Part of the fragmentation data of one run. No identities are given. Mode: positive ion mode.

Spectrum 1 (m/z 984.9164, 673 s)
687.621 (999), 599.497 (475), 685.606 (385), 967.856 (355), 601.513 (222), 689.635 (105), 661.605 (77), 603.526 (61), 711.626 (58), 683.594 (42)

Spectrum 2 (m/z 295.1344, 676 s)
237.083 (999), 195.036 (927), 116.968 (502), 134.978 (60), 295.137 (42)

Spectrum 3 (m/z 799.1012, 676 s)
411.045 (999), 217.018 (516), 605.075 (396), 799.103 (229)

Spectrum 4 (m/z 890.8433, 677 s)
890.838 (999), 591.566 (679), 617.583 (502), 593.584 (322), 873.818 (132), 589.552 (102), 619.604 (98), 603.531 (88), 645.612 (82), 575.494 (42), 605.541 (33), 563.534 (29), 565.553 (28)

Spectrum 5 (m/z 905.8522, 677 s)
606.554 (999), 604.535 (413), 605.529 (268), 605.559 (256), 603.545 (149), 631.560 (131), 577.503 (125), 59.064 (121), 631.598 (87), 577.530 (83), 823.665 (83), 617.572 (72), 903.736 (69), 632.564 (65), 662.642 (59), 608.564 (57), 602.603 (57), 548.462 (54), 603.508 (50), 369.345 (44), 632.578 (44), 578.495 (42)

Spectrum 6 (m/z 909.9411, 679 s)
608.566 (999), 607.562 (699)

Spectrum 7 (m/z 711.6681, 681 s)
711.673 (999), 59.063 (442), 369.351 (30)

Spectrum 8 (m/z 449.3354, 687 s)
449.335 (999), 59.063 (854), 361.033 (114), 195.036 (108), 344.946 (43), 391.231 (36)

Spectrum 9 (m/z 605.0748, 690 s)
217.017 (999), 411.044 (821), 605.074 (103)

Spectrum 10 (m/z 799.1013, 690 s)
411.044 (999), 217.017 (539), 605.068 (351), 799.096 (175)

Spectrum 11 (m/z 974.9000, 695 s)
974.899 (999), 701.637 (156), 675.615 (107), 577.518 (94), 703.657 (62), 780.546 (48), 677.634 (45), 575.491 (44), 549.490 (30), 603.526 (30), 635.586 (24), 673.587 (22), 589.502 (18), 957.871 (14), 607.571 (13), 721.468 (13), 579.520 (12), 675.649 (12), 649.601 (11), 605.543 (11), 673.612 (11), 717.656 (10), 687.617 (10), 578.514 (10), 523.444 (9), 689.639 (8), 551.498 (7), 677.667 (7), 674.624 (6), 651.617 (6)

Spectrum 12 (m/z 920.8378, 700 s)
920.836 (999), 623.573 (836), 647.574 (192), 369.347 (183), 647.624 (105), 621.617 (97), 835.652 (62), 838.681 (39)

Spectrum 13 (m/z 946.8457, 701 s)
946.856 (999), 649.585 (365), 647.576 (146), 369.352 (94), 647.622 (75), 623.581 (39), 673.606 (38), 782.570 (33), 367.333 (33), 648.630 (32), 575.495 (31), 673.635 (29), 623.561 (28), 929.861 (28), 675.603 (26), 561.480 (25), 551.489 (25), 861.576 (23), 601.520 (22), 886.572 (21), 701.649 (21), 929.835 (21), 675.665 (21), 651.594 (20), 603.525 (20), 649.628 (19), 723.484 (15)

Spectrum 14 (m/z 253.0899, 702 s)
195.036 (999), 116.968 (638), 59.063 (417), 253.089 (117), 134.978 (51)

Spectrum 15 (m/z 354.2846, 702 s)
354.284 (999), 103.076 (403), 175.132 (243), 59.052 (93), 268.998 (52), 233.983 (49), 163.131 (49), 294.012 (45), 319.191 (43), 87.045 (42), 148.888 (41), 186.994 (38), 119.072 (35), 59.063 (29), 319.265 (25), 337.270 (25), 101.097 (23), 232.982 (20), 337.250 (17)

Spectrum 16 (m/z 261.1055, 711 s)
201.044 (999), 98.976 (798), 242.973 (423), 158.996 (227), 99.980 (215), 160.000 (204), 160.035 (168), 140.001 (165), 217.018 (154), 219.054 (136), 142.035 (128), 140.986 (120), 159.033 (120), 141.005 (90), 98.940 (79), 201.110 (72), 243.093 (69), 220.059 (56), 200.924 (54), 202.065 (45), 201.068 (40)

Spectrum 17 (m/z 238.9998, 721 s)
238.999 (999), 116.968 (265), 163.075 (253), 197.041 (244), 105.035 (138), 196.039 (84), 117.972 (76), 180.977 (56), 59.052 (34), 77.041 (24), 118.973 (22), 152.890 (21), 160.987 (20), 195.036 (20), 80.950 (20), 88.937 (14)

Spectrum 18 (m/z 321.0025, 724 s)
238.999 (999), 321.002 (325), 260.980 (55), 262.982 (41)

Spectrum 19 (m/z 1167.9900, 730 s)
429.370 (999), 1167.988 (811), 445.365 (361), 503.417 (50)

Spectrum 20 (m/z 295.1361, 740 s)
237.083 (999), 195.036 (929), 116.968 (502), 134.979 (61), 295.136 (41)

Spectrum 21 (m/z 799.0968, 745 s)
411.044 (999), 217.017 (567), 605.070 (314), 799.099 (183)

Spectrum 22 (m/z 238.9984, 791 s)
238.999 (999), 197.041 (256), 116.968 (250), 163.075 (247), 105.034 (150), 117.971 (110), 196.040 (96), 180.978 (55), 59.053 (34), 80.949 (32), 195.034 (32), 152.894 (27), 88.938 (25), 77.041 (21), 221.109 (21), 160.989 (21), 134.979 (20), 221.048 (17), 101.950 (16), 136.982 (13), 203.172 (12), 181.019 (12), 118.974 (11), 59.062 (11), 161.014 (11)

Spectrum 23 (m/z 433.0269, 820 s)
238.999 (999), 433.025 (385), 217.018 (114), 195.035 (86), 239.087 (79), 268.996 (75), 238.085 (45), 186.994 (44), 314.983 (42)

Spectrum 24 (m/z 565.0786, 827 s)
371.053 (999), 195.035 (269), 329.005 (143), 565.079 (105), 310.998 (60)

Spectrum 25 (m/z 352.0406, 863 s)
232.983 (999), 293.003 (683), 148.889 (239), 250.993 (225), 146.873 (170), 311.014 (167), 352.038 (151), 59.064 (60), 292.021 (54), 237.084 (47), 195.033 (46)

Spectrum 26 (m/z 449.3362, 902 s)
449.336 (999), 59.063 (926), 195.035 (127), 389.061 (70), 238.999 (55), 391.177 (53), 387.078 (49), 196.039 (47), 388.987 (45), 197.042 (43), 388.952 (42), 373.052 (41), 345.005 (39), 255.092 (38), 361.028 (38), 254.090 (38)

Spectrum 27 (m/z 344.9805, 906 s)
262.981 (999), 344.983 (834), 328.082 (281), 104.993 (263), 181.014 (120), 199.027 (69), 59.063 (64), 263.013 (53)

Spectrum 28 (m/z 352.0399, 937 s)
232.983 (999), 293.001 (722), 250.993 (263), 148.889 (226), 146.873 (180), 352.041 (179), 311.013 (124), 292.017 (94), 59.063 (51), 195.033 (42)

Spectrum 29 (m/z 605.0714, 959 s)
217.017 (999), 411.044 (923), 605.071 (120)

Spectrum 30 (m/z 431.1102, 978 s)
237.083 (999), 195.036 (700), 116.968 (164), 431.111 (81)

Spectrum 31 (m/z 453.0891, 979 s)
259.064 (999), 453.092 (326), 217.018 (324)

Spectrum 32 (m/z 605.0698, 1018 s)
217.017 (999), 411.044 (918), 605.067 (101)

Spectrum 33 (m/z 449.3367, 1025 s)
449.336 (999), 59.063 (922), 195.034 (66), 361.030 (56), 253.088 (51), 254.988 (50), 197.042 (47), 391.077 (46)

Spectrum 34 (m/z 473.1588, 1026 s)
237.083 (999), 195.036 (795), 473.153 (239), 116.969 (168), 279.092 (135), 390.970 (89), 134.981 (54), 413.077 (47), 412.966 (42)

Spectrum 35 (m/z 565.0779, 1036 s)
371.052 (999), 195.035 (251), 329.006 (133), 565.078 (109), 310.996 (52)

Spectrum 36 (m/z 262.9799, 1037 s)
262.981 (999), 104.994 (559), 101.951 (184), 143.056 (114), 180.979 (96), 142.976 (92), 162.006 (84), 101.009 (81), 203.116 (70), 203.076 (65), 143.023 (63), 82.999 (57), 195.041 (55), 203.031 (50), 161.031 (47), 98.976 (47), 143.037 (44), 220.974 (40), 161.062 (39), 180.015 (30), 159.032 (30), 221.050 (27), 244.929 (26), 203.041 (23), 119.017 (23)

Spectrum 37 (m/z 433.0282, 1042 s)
239.000 (999), 433.028 (399), 239.088 (118), 195.036 (117), 217.018 (113), 314.987 (109), 345.055 (90), 268.995 (70), 262.983 (68), 263.055 (65), 372.939 (65), 347.959 (60), 196.040 (50), 238.083 (48), 237.084 (48), 186.997 (43)

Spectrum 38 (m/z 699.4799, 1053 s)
699.488 (999), 601.512 (247), 579.531 (227), 639.226 (11)

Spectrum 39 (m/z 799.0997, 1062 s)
411.044 (999), 217.017 (561), 605.071 (319), 799.095 (184), 587.060 (41)

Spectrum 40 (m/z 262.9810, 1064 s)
262.981 (999), 104.993 (614), 101.009 (126), 143.055 (121), 203.076 (88), 180.978 (84), 143.019 (80), 101.950 (65), 203.114 (59), 162.005 (58), 82.999 (53), 142.976 (50), 220.968 (37), 161.065 (33), 203.033 (30), 98.976 (26)

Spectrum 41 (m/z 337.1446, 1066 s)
279.093 (999), 337.148 (352), 277.030 (318), 59.063 (285), 254.976 (211), 216.951 (200), 201.046 (194), 256.967 (87), 186.994 (81), 174.921 (71), 234.959 (68), 295.044 (67), 276.946 (63), 214.954 (57), 128.952 (56), 258.962 (53), 268.997 (49), 235.018 (46), 217.037 (44), 130.897 (44), 300.893 (40)

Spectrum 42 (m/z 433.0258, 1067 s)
239.000 (999), 433.024 (407), 268.995 (162), 345.057 (153), 263.053 (145), 303.011 (109), 314.982 (105), 217.017 (101), 186.995 (94), 221.008 (71), 312.953 (54), 238.083 (53), 104.993 (51), 239.087 (50), 195.034 (48), 372.890 (47)

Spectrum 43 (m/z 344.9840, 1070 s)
262.981 (999), 344.983 (741), 104.993 (225), 328.080 (156), 181.014 (119), 199.024 (58), 180.978 (50)

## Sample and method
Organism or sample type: Homo sapiens
Clinical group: healthy control
Method: positive mode QTOF
Material: fasted plasma
Project: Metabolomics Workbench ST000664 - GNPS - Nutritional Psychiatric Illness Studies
